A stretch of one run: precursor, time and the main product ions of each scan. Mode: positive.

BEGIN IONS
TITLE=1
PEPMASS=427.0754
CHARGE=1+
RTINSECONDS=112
189.0073 17
201.0072 13
237.0280 13
243.0176 19
261.0277 100
265.0230 19
279.0385 55
291.0387 25
321.0491 44
427.0748 24
END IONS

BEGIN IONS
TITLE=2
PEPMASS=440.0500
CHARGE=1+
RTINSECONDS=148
268.9968 78
292.9969 27
299.0070 100
311.0069 93
317.0177 37
329.0191 17
371.0274 26
389.0383 52
399.0225 32
417.0333 41
END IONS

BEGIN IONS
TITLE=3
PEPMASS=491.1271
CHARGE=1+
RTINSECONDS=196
156.0268 5
178.1903 3
203.9598 2
205.0517 2
329.0745 18
332.1088 3
376.1012 14
401.1331 7
473.1189 3
491.1266 100
END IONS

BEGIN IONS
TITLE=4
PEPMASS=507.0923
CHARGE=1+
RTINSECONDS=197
301.0501 16
319.0597 9
359.0863 6
363.0511 16
391.0791 8
392.0652 23
410.0764 17
417.0965 16
489.0804 8
507.0920 100
END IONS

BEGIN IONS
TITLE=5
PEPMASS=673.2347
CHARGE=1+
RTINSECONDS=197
134.0447 8
146.0597 23
188.0703 100
205.0970 46
307.0925 18
END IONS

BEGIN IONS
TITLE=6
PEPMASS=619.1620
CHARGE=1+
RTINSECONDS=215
92.9577 7
196.1063 7
293.0424 32
310.8281 7
311.0522 21
331.0987 31
337.3998 10
397.7306 9
601.1519 78
619.1597 100
END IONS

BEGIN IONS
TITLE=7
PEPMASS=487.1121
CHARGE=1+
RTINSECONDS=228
309.0633 18
327.0746 45
363.6743 4
441.1062 100
END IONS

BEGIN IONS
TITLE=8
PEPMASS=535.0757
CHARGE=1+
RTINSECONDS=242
201.0070 15
219.0174 72
237.0278 79
327.0160 13
345.0276 47
363.0394 28
413.0537 14
453.0492 16
471.0594 100
489.0680 26
END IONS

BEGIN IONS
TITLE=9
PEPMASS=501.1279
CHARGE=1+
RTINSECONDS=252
323.0793 33
337.4048 7
339.0819 9
341.0891 23
455.1220 100
END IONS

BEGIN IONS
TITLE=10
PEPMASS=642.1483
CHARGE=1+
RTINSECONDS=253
183.0283 17
331.0260 8
360.0296 31
361.0381 9
363.0530 7
391.0473 86
402.0641 9
434.0900 13
463.0668 9
480.0956 100
END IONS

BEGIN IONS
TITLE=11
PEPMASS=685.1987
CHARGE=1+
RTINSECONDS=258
163.0387 21
190.0857 7
220.0970 24
261.1599 10
289.1551 12
361.0915 100
495.2592 10
523.1432 10
523.2570 7
657.2907 8
END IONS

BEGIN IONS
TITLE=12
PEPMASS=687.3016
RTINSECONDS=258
163.0388 9
220.0965 26
261.1599 5
289.1539 13
291.1699 18
497.2770 7
507.2616 2
525.2699 26
659.3052 20
687.3003 100
END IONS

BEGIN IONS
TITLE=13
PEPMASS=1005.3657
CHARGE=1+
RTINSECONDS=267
304.9844 7
433.0321 6
691.2449 100
709.2554 41
727.2621 4
747.0710 5
841.2901 6
859.3074 61
987.3502 14
1005.3643 47
END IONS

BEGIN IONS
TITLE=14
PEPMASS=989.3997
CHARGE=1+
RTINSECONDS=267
613.3344 7
745.3755 6
763.3892 14
873.4240 37
891.4332 100
909.4441 61
END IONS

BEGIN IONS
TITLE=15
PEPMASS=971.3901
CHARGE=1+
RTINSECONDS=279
83.9375 5
515.9679 4
595.3226 7
613.3336 100
745.3738 17
746.9835 7
891.4338 83
925.4112 9
END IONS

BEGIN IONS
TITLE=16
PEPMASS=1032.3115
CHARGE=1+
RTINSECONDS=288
147.0439 100
165.0550 5
271.0608 7
283.0594 24
291.0857 6
391.0820 8
409.0908 46
419.1141 13
451.1046 9
717.1804 9
END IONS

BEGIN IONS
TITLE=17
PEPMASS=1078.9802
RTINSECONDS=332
189.0755 76
269.1895 72
287.2001 98
288.2034 62
409.2727 77
410.2762 61
411.2798 41
427.2834 75
428.2871 66
1078.9733 100
END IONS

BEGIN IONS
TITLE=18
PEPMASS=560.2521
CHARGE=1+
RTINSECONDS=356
295.2052 21
313.2156 100
331.2256 14
411.1858 4
END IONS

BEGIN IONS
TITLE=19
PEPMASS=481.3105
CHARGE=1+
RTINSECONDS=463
187.0696 4
305.1689 56
347.2162 18
377.2265 100
419.2729 12
451.2994 17
481.3102 10
END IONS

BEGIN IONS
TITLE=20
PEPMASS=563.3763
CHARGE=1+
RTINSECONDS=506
177.0881 100
193.1190 9
207.0986 88
223.1299 48
253.1403 60
262.2537 8
263.2569 7
283.1513 23
299.1816 5
329.1925 12
END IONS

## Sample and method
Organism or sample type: Ruscus aculeatus
Acquired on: Orbitrap Fusion
Study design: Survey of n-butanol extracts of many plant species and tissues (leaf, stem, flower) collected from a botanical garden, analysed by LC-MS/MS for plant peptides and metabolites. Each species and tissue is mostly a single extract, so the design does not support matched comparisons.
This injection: setting: botanical garden, adult live plants; material: flower
Title: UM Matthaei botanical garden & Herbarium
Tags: Plant peptides
